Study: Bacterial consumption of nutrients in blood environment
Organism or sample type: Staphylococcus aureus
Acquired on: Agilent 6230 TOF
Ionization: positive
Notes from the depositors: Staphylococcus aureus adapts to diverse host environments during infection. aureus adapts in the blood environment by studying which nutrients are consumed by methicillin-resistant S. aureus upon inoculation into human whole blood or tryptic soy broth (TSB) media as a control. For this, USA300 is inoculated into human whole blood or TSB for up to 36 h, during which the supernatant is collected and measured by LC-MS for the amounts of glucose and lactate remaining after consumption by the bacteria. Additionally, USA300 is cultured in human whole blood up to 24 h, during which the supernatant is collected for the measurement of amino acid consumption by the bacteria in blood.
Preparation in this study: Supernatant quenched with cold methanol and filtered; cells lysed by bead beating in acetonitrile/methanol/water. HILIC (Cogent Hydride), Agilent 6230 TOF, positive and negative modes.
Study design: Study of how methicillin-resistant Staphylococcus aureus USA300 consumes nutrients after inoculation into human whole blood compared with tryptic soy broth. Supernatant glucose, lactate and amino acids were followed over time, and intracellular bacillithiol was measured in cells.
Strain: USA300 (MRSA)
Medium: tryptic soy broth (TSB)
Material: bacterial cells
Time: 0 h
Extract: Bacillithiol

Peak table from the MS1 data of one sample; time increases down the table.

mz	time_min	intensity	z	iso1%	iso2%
204.022	19.91	1.2e4	-	-	-
108.106	19.91	1.0e4	-	-	-
142.069	19.92	1.1e4	-	-	-
288.113	19.92	7.7e3	-	-	-
198.106	19.94	2.0e4	-	-	-
325.161	19.94	9.7e3	-	-	-
250.177	19.94	7.4e3	-	-	-
241.088	19.96	3.3e4	-	-	-
177.090	19.96	1.6e4	-	-	-
246.124	19.96	1.5e4	-	-	-
196.093	19.97	1.3e4	-	-	-
172.089	19.97	1.1e4	-	-	-
323.162	19.97	9.9e3	-	-	-
297.156	20.01	1.4e4	-	-	-
115.081	20.01	1.2e4	-	-	-
302.972	20.01	1.1e4	-	-	-
132.085	20.02	1.4e4	-	-	-
325.164	20.02	8.6e3	-	-	-
252.988	20.04	9.2e3	-	-	-
280.157	20.06	1.0e4	-	-	-
216.086	20.06	9.1e3	-	-	-
264.099	20.06	8.3e3	-	-	-
200.013	20.07	2.3e4	-	-	-
276.088	20.07	1.2e4	-	-	-
276.989	20.07	8.9e3	-	-	-
218.049	20.07	7.9e3	-	-	-
273.166	20.07	7.3e3	-	-	-
234.113	20.09	1.2e4	-	-	-
224.108	20.09	8.1e3	-	-	-
213.106	20.12	1.8e4	-	-	-
240.128	20.14	1.0e4	-	-	-
175.040	20.14	7.6e3	-	-	-
293.135	20.16	2.4e4	-	-	-
279.129	20.16	1.5e4	-	-	-
199.093	20.16	1.2e4	-	-	-
209.187	20.16	8.3e3	-	-	-
263.092	20.17	2.3e4	-	-	-
213.111	20.17	1.6e4	-	-	-
127.069	20.19	3.3e4	-	-	-
147.002	20.19	8.1e3	-	-	-
134.084	20.21	2.1e4	-	-	-
321.026	20.21	8.1e3	-	-	-
276.214	20.21	7.6e3	-	-	-
200.013	20.22	2.4e4	-	-	-
182.087	20.22	1.7e4	-	-	-
205.058	20.22	1.7e4	-	-	-
337.054	20.22	1.3e4	-	-	-
234.109	20.22	1.3e4	-	-	-
296.158	20.22	1.1e4	-	-	-
287.095	20.22	1.0e4	-	-	-
212.104	20.22	9.6e3	-	-	-
144.564	20.22	7.1e3	-	-	-
218.146	20.24	8.2e3	-	-	-
285.115	20.26	1.5e4	-	-	-
276.083	20.26	1.1e4	-	-	-
362.975	20.26	9.5e3	-	-	-
254.112	20.26	9.5e3	-	-	-
172.087	20.27	1.1e4	-	-	-
325.164	20.27	9.3e3	-	-	-
219.138	20.29	7.6e3	-	-	-
236.017	20.29	7.1e3	-	-	-
196.096	20.31	1.3e4	-	-	-
224.105	20.31	8.8e3	-	-	-
281.141	20.32	1.4e4	-	-	-
287.091	20.32	1.0e4	-	-	-
216.087	20.32	1.0e4	-	-	-
254.117	20.32	9.8e3	-	-	-
305.117	20.32	9.2e3	-	-	-
200.005	20.34	2.1e4	-	-	-
235.101	20.34	1.7e4	-	-	-
303.095	20.34	1.2e4	-	-	-
520.342	20.34	7.8e3	-	-	-
263.179	20.34	7.2e3	-	-	-
319.139	20.36	7.2e3	-	-	-
134.084	20.37	2.4e4	-	-	-
170.073	20.37	1.5e4	-	-	-
212.106	20.37	8.6e3	-	-	-
266.114	20.37	7.4e3	-	-	-
98.095	20.37	7.2e3	-	-	-
159.000	20.39	1.4e4	-	-	-
270.114	20.39	1.4e4	-	-	-
323.157	20.39	1.1e4	-	-	-
352.954	20.39	1.1e4	-	-	-
67.522	20.39	7.4e3	-	-	-
192.073	20.42	1.1e4	-	-	-
216.083	20.42	8.9e3	-	-	-
288.113	20.42	7.9e3	-	-	-
157.022	20.44	1.7e4	-	-	-
252.990	20.44	9.4e3	-	-	-
270.117	20.46	1.4e4	-	-	-
413.240	20.46	7.3e3	-	-	-
322.185	20.47	1.9e4	-	-	-
235.101	20.47	1.6e4	-	-	-
142.072	20.47	9.5e3	-	-	-
218.049	20.47	8.6e3	-	-	-
309.145	20.49	1.6e4	-	-	-
262.086	20.49	1.5e4	-	-	-
232.151	20.49	1.1e4	-	-	-
273.083	20.49	9.8e3	-	-	-
204.020	20.52	1.2e4	-	-	-
235.164	20.52	9.6e3	-	-	-
413.234	20.52	9.3e3	-	-	-
228.095	20.54	2.7e4	-	-	-
200.013	20.54	2.2e4	-	-	-
213.107	20.54	2.0e4	-	-	-
233.073	20.54	1.9e4	-	-	-
232.102	20.54	1.7e4	-	-	-
132.088	20.54	1.6e4	-	-	-
199.091	20.54	1.4e4	-	-	-
236.119	20.54	1.0e4	-	-	-
322.190	20.56	2.1e4	-	-	-
192.068	20.56	1.2e4	-	-	-
142.068	20.56	1.1e4	-	-	-
323.160	20.56	1.1e4	-	-	-
218.145	20.56	8.2e3	-	-	-
266.123	20.56	7.3e3	-	-	-
276.216	20.56	7.3e3	-	-	-
236.017	20.56	7.1e3	-	-	-
213.112	20.57	1.6e4	-	-	-
219.054	20.57	9.5e3	-	-	-
413.239	20.57	7.8e3	-	-	-
80.046	20.59	3.2e4	-	-	-
76.038	20.59	1.8e4	-	-	-
276.088	20.59	1.1e4	-	-	-
175.037	20.59	8.8e3	-	-	-
310.057	20.61	1.1e4	-	-	-
291.109	20.61	1.0e4	-	-	-
147.003	20.61	7.3e3	-	-	-
177.090	20.62	1.6e4	-	-	-
234.113	20.62	1.4e4	-	-	-
189.064	20.62	9.3e3	-	-	-
252.988	20.64	9.5e3	-	-	-
285.119	20.66	1.5e4	-	-	-
270.115	20.67	1.5e4	-	-	-
115.081	20.67	1.3e4	-	-	-
67.522	20.67	7.2e3	-	-	-
228.097	20.69	3.1e4	-	-	-
254.120	20.69	8.8e3	-	-	-
323.163	20.71	1.0e4	-	-	-
218.149	20.71	7.5e3	-	-	-
232.106	20.72	1.7e4	-	-	-
159.001	20.74	1.5e4	-	-	-
132.091	20.74	1.5e4	-	-	-
314.002	20.74	1.2e4	-	-	-
273.090	20.74	1.1e4	-	-	-
104.061	20.74	1.1e4	-	-	-
278.214	20.76	1.7e4	-	-	-
212.103	20.76	9.8e3	-	-	-
216.080	20.76	9.4e3	-	-	-
277.130	20.77	1.2e4	-	-	-
302.971	20.77	1.1e4	-	-	-
352.954	20.77	1.1e4	-	-	-
160.077	20.77	1.0e4	-	-	-
132.568	20.77	8.0e3	-	-	-
263.182	20.77	7.2e3	-	-	-
399.245	20.79	8.7e3	-	-	-
246.124	20.81	1.5e4	-	-	-
268.127	20.81	1.2e4	-	-	-
297.159	20.82	1.5e4	-	-	-
276.217	20.82	7.9e3	-	-	-
278.208	20.84	2.2e4	-	-	-
241.090	20.86	3.4e4	-	-	-
252.127	20.86	1.6e4	-	-	-
170.071	20.86	1.3e4	-	-	-
323.158	20.86	1.2e4	-	-	-
273.086	20.86	1.1e4	-	-	-
280.157	20.86	1.1e4	-	-	-
132.570	20.86	9.6e3	-	-	-
224.101	20.86	8.4e3	-	-	-
263.092	20.87	2.2e4	-	-	-
270.117	20.89	1.5e4	-	-	-
365.171	20.92	1.4e4	-	-	-
113.049	20.92	1.2e4	-	-	-
235.164	20.92	8.9e3	-	-	-
224.105	20.92	7.8e3	-	-	-
236.123	20.94	1.1e4	-	-	-
264.101	20.94	8.1e3	-	-	-
200.013	20.96	2.0e4	-	-	-
276.991	20.96	9.1e3	-	-	-
218.046	20.96	8.6e3	-	-	-
323.165	20.97	9.8e3	-	-	-
109.535	20.97	7.1e3	-	-	-
313.999	20.99	1.4e4	-	-	-
134.084	21.02	2.3e4	-	-	-
291.111	21.02	1.0e4	-	-	-
150.569	21.02	7.3e3	-	-	-
80.046	21.04	3.0e4	-	-	-
177.092	21.06	1.5e4	-	-	-
337.053	21.06	1.2e4	-	-	-
412.963	21.06	7.4e3	-	-	-
198.106	21.07	2.0e4	-	-	-
76.039	21.07	2.0e4	-	-	-
189.059	21.07	9.2e3	-	-	-
281.143	21.09	1.5e4	-	-	-
272.104	21.11	1.2e4	-	-	-
293.137	21.12	2.8e4	-	-	-
277.130	21.12	1.4e4	-	-	-
337.048	21.12	1.2e4	-	-	-
276.085	21.12	1.1e4	-	-	-
362.977	21.12	1.0e4	-	-	-
